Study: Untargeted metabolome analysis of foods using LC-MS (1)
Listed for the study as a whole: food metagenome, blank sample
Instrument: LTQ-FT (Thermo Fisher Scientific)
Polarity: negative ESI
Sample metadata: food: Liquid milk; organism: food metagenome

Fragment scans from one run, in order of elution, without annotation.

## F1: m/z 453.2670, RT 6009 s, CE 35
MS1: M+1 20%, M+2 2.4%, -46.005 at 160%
407.4247|100; 435.0275|7

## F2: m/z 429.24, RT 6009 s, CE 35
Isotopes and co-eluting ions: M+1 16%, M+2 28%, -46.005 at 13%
341.3815|100; 411.4579|73; 410.7560|37; 413.1775|18; 355.2425|17; 371.2357|17; 271.0328|11; 361.0363|11; 385.1545|10; 198.8883|9; 383.2787|9; 393.3231|8; 349.4275|8; 386.0874|8; 396.4217|8; 310.9702|7; 359.3276|7; 391.2483|6; 331.3106|6; 321.3964|6; 243.1524|5; 375.2704|5; 305.3577|5; 313.2884|5; 176.9258|4; 392.2452|3; 384.3680|3; 160.8301|3; 362.2323|3; 369.2264|3; 226.9061|3; 401.4638|3; 167.0144|3; 368.1047|2; 272.9720|2; 297.1582|2

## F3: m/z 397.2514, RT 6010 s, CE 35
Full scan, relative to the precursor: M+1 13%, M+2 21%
343.4255|100; 379.2849|79; 325.3586|68; 351.4353|63; 353.3150|53; 339.2119|46; 151.0610|9; 335.2651|8; 356.0239|7; 199.1801|7; 265.2150|7; 333.3407|6; 223.1124|6; 315.2987|5; 127.0359|5; 323.3644|5; 265.8988|5; 256.0827|4; 285.3303|4; 355.3987|4; 330.9534|4; 360.9968|3; 133.1262|2; 359.1059|2; 290.0492|2

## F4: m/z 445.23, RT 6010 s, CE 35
388.3696|100; 381.0811|58; 401.2853|48; 427.1730|44; 409.3333|43; 337.3433|40; 389.4006|32; 390.4603|29; 399.0072|29; 335.3485|26; 353.1631|25; 387.4562|25; 426.5074|22; 400.2640|20; 407.2364|17; 339.3087|13; 371.0309|13; 398.2140|13; 235.2643|13; 254.9864|11; 355.4112|11; 202.0393|11; 357.3661|10; 417.2590|10; 406.4099|10; 323.3263|10; 185.1506|9; 309.3195|9; 251.2091|8; 171.1646|8; 278.2221|7; 134.9345|7; 299.0467|7; 354.6863|7; 415.9336|6; 408.4525|6

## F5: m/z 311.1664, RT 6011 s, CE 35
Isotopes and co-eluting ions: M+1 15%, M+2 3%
182.9460|100; 183.9685|19; 293.1293|13; 196.9943|11; 239.2661|7; 267.2456|6; 198.0033|6; 225.2163|5; 212.0830|4; 169.9780|3; 249.2845|3; 253.2944|2; 226.0382|2

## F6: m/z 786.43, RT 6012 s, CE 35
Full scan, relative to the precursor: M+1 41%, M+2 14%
456.2224|100; 455.1938|23; 454.2055|16; 750.6046|12; 748.5517|7; 441.3364|6; 749.5503|6

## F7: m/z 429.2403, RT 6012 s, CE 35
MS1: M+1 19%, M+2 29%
339.2571|100; 341.3579|70; 411.2964|47; 343.3357|28; 357.3344|19; 384.9623|15; 325.1851|11; 255.0984|10; 321.3448|8; 323.1667|8; 410.3134|8; 372.8063|8; 401.0027|8; 281.2145|7; 414.3764|7; 413.2578|7; 276.3380|6; 368.3876|6; 241.3026|6; 336.8136|6; 263.2405|5; 397.3581|5; 145.0783|5; 358.2330|5; 253.2647|4; 347.2057|4; 175.9293|4; 370.9397|4; 179.1847|3; 331.2971|3; 344.0551|2; 243.0952|2; 405.8894|2; 393.1616|2; 382.8668|2; 315.2790|2

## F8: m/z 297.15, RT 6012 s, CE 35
253.2926|100; 183.0899|44; 279.2668|38; 184.0248|7; 225.2463|7; 233.2512|3; 198.0771|3

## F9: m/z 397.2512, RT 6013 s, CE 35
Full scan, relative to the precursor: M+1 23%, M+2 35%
343.4015|100; 351.3666|65; 325.3618|53; 379.3387|36; 339.2807|32; 353.2192|25; 355.1562|20; 378.6811|16; 313.3041|13; 369.4476|9; 361.0160|8; 317.3018|7; 312.1798|7; 354.3235|6; 380.0224|5; 359.1049|4; 284.9587|4; 363.2734|3; 299.2737|3; 249.2874|3; 311.1486|2; 397.2556|2; 263.0608|2; 151.0914|2

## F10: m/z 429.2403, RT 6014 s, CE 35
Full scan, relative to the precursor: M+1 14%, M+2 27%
339.2909|100; 341.3333|83; 410.7657|29; 411.4824|23; 393.2348|20; 343.3748|16; 357.3587|11; 425.2342|9; 323.1201|8; 369.3460|8; 396.3417|7; 175.8906|6; 361.3672|6; 179.1344|6; 325.2609|6; 413.1743|5; 412.4267|5; 298.9359|4; 385.9923|4; 359.4407|4; 144.9319|4; 345.0594|4; 329.3311|3; 355.4293|3; 354.3932|3; 205.1127|3; 309.9861|3; 367.3992|3; 151.0058|3; 370.9661|3; 385.3442|3; 135.1543|3

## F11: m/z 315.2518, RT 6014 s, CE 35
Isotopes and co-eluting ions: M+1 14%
253.2630|100; 297.2227|88; 271.1024|5; 213.2645|3; 255.2112|2

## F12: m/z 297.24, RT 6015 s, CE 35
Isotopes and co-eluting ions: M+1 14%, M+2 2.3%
253.2930|100; 183.0259|36; 279.3190|30; 183.9970|7; 225.2455|6; 212.1136|3; 198.1682|2; 170.0914|2; 233.2811|2

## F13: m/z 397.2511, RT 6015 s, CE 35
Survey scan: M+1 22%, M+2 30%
343.4082|100; 379.2378|69; 351.3496|49; 325.3373|33; 339.1846|32; 353.3079|23; 317.2438|7; 340.3297|7; 381.3355|6; 367.3176|6; 335.1810|5; 333.3274|4; 329.3845|4; 361.3356|3; 359.3902|3; 365.2133|2; 263.0055|2; 355.3969|2; 354.1429|2; 241.2892|2

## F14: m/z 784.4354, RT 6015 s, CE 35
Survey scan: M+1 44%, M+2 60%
456.3168|100; 454.2137|43; 455.2463|28; 750.6530|14; 748.6110|7; 441.2339|6; 750.0067|4; 439.5118|3

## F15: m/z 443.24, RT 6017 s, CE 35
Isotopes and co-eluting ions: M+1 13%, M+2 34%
353.3520|100; 387.4238|99; 425.2108|43; 407.3112|25; 277.1852|17; 388.6813|17; 355.3608|16; 424.4343|15; 399.1968|15; 337.2095|11; 398.3459|10; 335.3016|9; 215.2235|9; 339.2353|9; 283.1216|8; 311.2600|7; 390.2516|7; 313.1943|7; 292.9748|7; 321.1991|6; 351.3332|6; 385.2163|5; 408.0528|5; 415.3838|5; 257.3113|5; 179.0722|4; 235.2248|4; 213.2014|4; 380.4428|4; 176.0466|4; 151.0246|4; 416.9938|4; 343.3376|3; 225.0232|3; 206.9815|3; 382.2756|3

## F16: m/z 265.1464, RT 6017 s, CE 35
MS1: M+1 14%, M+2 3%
96.8590|100

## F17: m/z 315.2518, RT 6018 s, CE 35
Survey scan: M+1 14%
297.2139|100; 271.1154|3; 225.1391|3; 298.0402|3

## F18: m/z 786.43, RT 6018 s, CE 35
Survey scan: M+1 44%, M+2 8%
456.2258|100; 454.1805|27; 455.2468|23; 750.5565|14; 748.4982|9; 749.4287|9; 731.4753|2

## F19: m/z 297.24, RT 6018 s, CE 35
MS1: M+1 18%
253.2978|100; 182.9858|40; 279.3283|37; 184.0666|8; 198.0474|4; 225.2372|3; 197.1302|3; 261.3240|2; 169.9215|2; 233.0999|2

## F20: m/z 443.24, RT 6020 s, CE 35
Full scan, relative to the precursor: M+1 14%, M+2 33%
387.4086|100; 363.3193|67; 353.3883|43; 425.3070|31; 389.3820|28; 335.3657|20; 424.4224|20; 407.3430|19; 337.3475|17; 293.2962|13; 277.2635|10; 259.2987|9; 355.2381|9; 406.3742|8; 330.9727|7; 399.0669|7; 339.2630|7; 383.1070|6; 235.1333|6; 311.2867|6; 321.3208|6; 313.2766|6; 396.2691|5; 237.1264|5; 388.3914|5; 405.4510|5; 427.5248|4; 295.3382|4; 212.9594|4; 370.8480|4; 397.2265|4; 229.1473|3; 381.3888|3; 399.6784|3; 351.4288|3; 279.3269|3

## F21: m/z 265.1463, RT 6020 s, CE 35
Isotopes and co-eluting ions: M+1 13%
96.8408|100; 221.2498|12; 247.2126|7

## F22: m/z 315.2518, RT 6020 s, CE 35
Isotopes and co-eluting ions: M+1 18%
253.2771|100; 297.2354|86

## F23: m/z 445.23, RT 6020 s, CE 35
353.2683|100; 381.0202|95; 427.1132|93; 339.2791|72; 388.4307|53; 337.3687|49; 355.2503|41; 389.3413|37; 409.4710|35; 429.4489|31; 408.3078|27; 407.2630|25; 390.3335|24; 387.3228|23; 426.4403|21; 357.1822|21; 401.4633|21; 399.2801|19; 227.0585|19; 199.0175|16; 416.4625|16; 335.1846|14; 259.2689|13; 400.2167|13; 336.3362|13; 391.3152|13; 382.4151|12; 253.2554|12; 371.2802|12; 260.9198|12; 323.0985|11; 234.9584|11; 263.0580|11; 413.2975|10; 285.2565|9; 356.3730|9

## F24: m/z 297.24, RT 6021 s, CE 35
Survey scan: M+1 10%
182.9863|100; 279.3088|70; 184.0613|12; 212.0923|11; 198.2113|11; 239.2695|5; 233.2779|5; 170.0168|5; 254.2175|4

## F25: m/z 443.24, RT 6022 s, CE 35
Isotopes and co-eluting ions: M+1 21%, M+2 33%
387.4523|100; 353.2800|73; 407.2451|36; 363.3538|25; 389.2039|21; 425.2116|21; 355.2989|19; 277.2634|12; 424.1729|11; 337.2689|9; 225.2559|8; 390.4687|7; 309.1928|7; 339.3487|6; 399.2858|5; 175.0944|5; 179.1608|5; 311.2008|5; 370.8471|5; 183.1082|4; 397.4636|4; 415.3880|4; 219.2134|4; 143.0556|4; 366.9061|4; 213.1567|4; 131.1624|4; 253.2560|4; 257.1217|4; 171.2071|3; 259.2926|3; 285.7181|3; 215.0413|3; 289.2063|3; 341.3549|3; 211.1622|3

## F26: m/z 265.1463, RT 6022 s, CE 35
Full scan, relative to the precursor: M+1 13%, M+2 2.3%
96.9004|100; 247.1412|10; 221.0059|6; 237.2785|5; 211.1176|2; 197.2397|2

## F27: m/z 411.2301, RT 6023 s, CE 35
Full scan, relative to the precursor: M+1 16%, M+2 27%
339.3628|100; 392.4309|62; 393.4647|51; 357.3609|48; 367.0504|25; 353.3085|16; 375.2027|12; 349.2932|11; 329.3958|10; 281.3224|9; 390.1993|6; 394.2838|6; 269.2829|5; 327.2088|5; 395.2817|5; 309.1684|4; 391.2777|3; 325.3031|3; 351.6944|3; 341.1702|3; 359.1149|2; 298.9529|2; 383.3075|2; 342.9309|2

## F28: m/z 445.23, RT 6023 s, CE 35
353.3630|100; 407.1359|76; 427.1871|57; 426.2890|56; 381.0673|55; 409.1648|53; 388.3248|47; 389.3509|38; 401.3322|31; 339.2585|24; 259.1926|22; 357.2802|22; 400.3545|20; 271.1790|19; 371.1602|14; 399.1339|14; 213.2343|12; 297.3366|12; 186.8974|11; 285.1382|10; 383.9536|10; 209.2410|9; 390.3581|9; 364.3772|9; 295.2837|9; 167.1348|8; 200.9367|8; 404.3933|6; 322.2923|6; 287.2085|6; 402.2495|6; 299.1906|6; 355.3724|6; 387.3817|6; 384.9636|6; 279.1844|5

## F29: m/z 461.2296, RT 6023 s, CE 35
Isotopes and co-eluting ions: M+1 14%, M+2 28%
443.3899|100; 445.2871|41; 446.1664|28; 416.4796|24; 419.9215|20; 425.2808|16; 387.2851|16; 243.2430|13; 377.3741|12; 404.6743|11; 424.3819|11; 146.0716|10; 297.1708|9; 417.4544|8; 276.8218|7; 213.2039|7; 403.2839|7; 155.1069|6; 379.4323|6; 426.3974|6; 432.4199|6; 205.2044|6; 444.2258|6; 245.2179|6; 415.2004|6; 354.8002|6; 446.8181|5; 454.3744|5; 337.2453|5; 268.3259|5; 144.9845|5; 239.1839|5; 375.1843|5; 343.2176|5; 349.4163|4; 357.4182|4

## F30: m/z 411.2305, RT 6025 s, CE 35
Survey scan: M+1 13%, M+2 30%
339.3899|100; 393.3964|39; 357.3256|29; 281.3155|17; 365.1248|13; 367.1308|11; 368.2287|10; 395.3745|7; 349.4252|7; 353.1807|6; 337.1982|5; 390.2993|5; 379.3324|5; 239.1994|5; 309.1728|4; 169.0318|4; 323.3926|4; 287.2279|3; 383.4044|3; 295.2515|2; 227.1365|2

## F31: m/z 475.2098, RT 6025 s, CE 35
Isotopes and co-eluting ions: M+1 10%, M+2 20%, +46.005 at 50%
457.2067|100; 431.3420|80; 421.2697|61; 403.3001|58; 406.8741|38; 459.2261|34; 153.0314|30; 394.9135|30; 439.2407|30; 333.3672|26; 455.1881|20; 458.0866|20; 249.2310|20; 255.3158|19; 473.4135|17; 367.1163|14; 229.2120|13; 419.0417|13; 418.0699|12; 402.2635|11; 243.1386|10; 430.1985|10; 433.4801|9; 269.0368|8; 259.3170|8; 142.9146|8; 215.0997|8; 447.4742|7; 302.1617|7; 156.9769|7; 230.8089|7; 287.0561|7; 209.2158|6; 401.3511|6; 437.3602|6; 363.0756|5

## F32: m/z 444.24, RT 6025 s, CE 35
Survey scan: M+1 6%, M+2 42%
387.3911|100; 388.3862|78; 389.3922|38; 425.3825|25; 408.2257|24; 399.3852|21; 407.1658|20; 354.3493|20; 363.4295|18; 372.4497|12; 335.3514|12; 398.2187|10; 297.3612|10; 390.3121|9; 179.2322|7; 339.3213|6; 400.3160|6; 234.0785|6; 278.2126|5; 341.3309|5; 325.0106|5; 289.3127|5; 381.4303|4; 364.4206|4; 409.1925|4; 236.8770|4; 426.4713|4; 151.0412|4; 368.0205|4; 157.1664|4; 429.5169|3; 219.0931|3; 241.9994|3; 134.9620|3; 353.0477|3; 340.3829|3

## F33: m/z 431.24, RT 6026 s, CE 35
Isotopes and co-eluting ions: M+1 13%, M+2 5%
339.3589|100; 341.3476|63; 413.4460|42; 343.3072|31; 395.2472|24; 357.3181|18; 387.3413|17; 415.1145|14; 323.3565|11; 327.2744|11; 359.0839|10; 373.2711|10; 169.0215|10; 340.3235|9; 403.4329|9; 389.2234|8; 325.3345|7; 273.1780|7; 345.7396|7; 334.3498|7; 263.2295|6; 281.2059|6; 317.3483|6; 417.3253|6; 371.2422|6; 283.1527|5; 160.8654|5; 412.7057|5; 385.9745|5; 232.8939|4; 370.2235|4; 337.4106|4; 347.2249|4; 397.2697|4; 377.4061|3; 244.9958|3

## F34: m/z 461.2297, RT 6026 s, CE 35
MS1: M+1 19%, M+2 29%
337.2355|100; 417.2545|73; 445.4471|67; 443.3730|53; 415.0997|49; 416.2804|42; 424.9054|41; 209.0223|40; 393.0513|37; 442.6648|36; 397.4659|33; 377.2588|27; 423.3633|27; 353.4245|26; 401.2337|23; 322.3813|22; 444.3981|22; 433.7455|22; 281.0103|20; 429.5009|20; 276.2695|19; 355.4079|19; 289.1122|17; 369.2310|17; 378.3656|17; 254.2607|16; 313.3174|16; 133.0524|16; 229.1306|16; 389.7171|15; 142.9076|15; 317.2166|15; 265.0375|13; 240.0010|13; 273.3217|12; 206.8191|11

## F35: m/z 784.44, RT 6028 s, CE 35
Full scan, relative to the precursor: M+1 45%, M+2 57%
454.2357|100; 748.5446|27; 439.1462|3

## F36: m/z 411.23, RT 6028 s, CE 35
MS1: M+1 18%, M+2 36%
339.3083|100; 392.2970|69; 393.3580|53; 357.3612|47; 367.1563|18; 390.3091|6; 305.0198|6; 365.2367|6; 375.1782|5; 376.2612|5; 226.9809|4; 383.0302|4; 325.7185|4; 340.3127|4; 343.1819|4; 327.3439|3; 369.3344|3; 347.4151|2; 402.3347|2

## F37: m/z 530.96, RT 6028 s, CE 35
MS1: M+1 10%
331.0515|100; 281.0640|90; 480.4313|89; 513.3616|62; 512.1683|55; 494.3649|35; 169.0091|31; 495.3048|29; 357.2828|26; 381.1884|25; 305.2375|22; 479.5483|21; 267.0960|19; 492.6518|17; 219.1407|15; 231.1715|13; 466.6845|13; 451.4195|12; 458.4998|12; 504.2663|12; 496.5588|12; 461.2969|10; 476.4716|10; 323.3575|9; 434.2586|9; 452.4462|7; 417.3846|7; 296.0295|7; 477.3105|7; 449.1335|6; 442.4620|6; 311.3294|6; 471.1747|6; 367.1527|6; 447.4449|6; 280.1522|5

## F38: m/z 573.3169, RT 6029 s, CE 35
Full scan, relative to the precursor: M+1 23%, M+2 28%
519.5570|100; 555.2067|3

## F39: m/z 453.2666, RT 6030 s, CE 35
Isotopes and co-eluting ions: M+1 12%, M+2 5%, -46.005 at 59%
407.3066|100; 435.0599|6

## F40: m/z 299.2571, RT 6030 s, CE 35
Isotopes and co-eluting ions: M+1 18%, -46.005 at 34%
281.2820|100; 255.3095|47; 263.2693|20; 227.2748|20; 254.3173|16; 185.0216|12; 283.1574|10; 279.2598|4; 237.2233|4; 239.1559|4; 199.1604|4; 114.9081|3; 183.0759|3; 225.1451|3; 271.0600|3; 256.1096|3; 263.9695|2; 205.1246|2; 261.9931|2
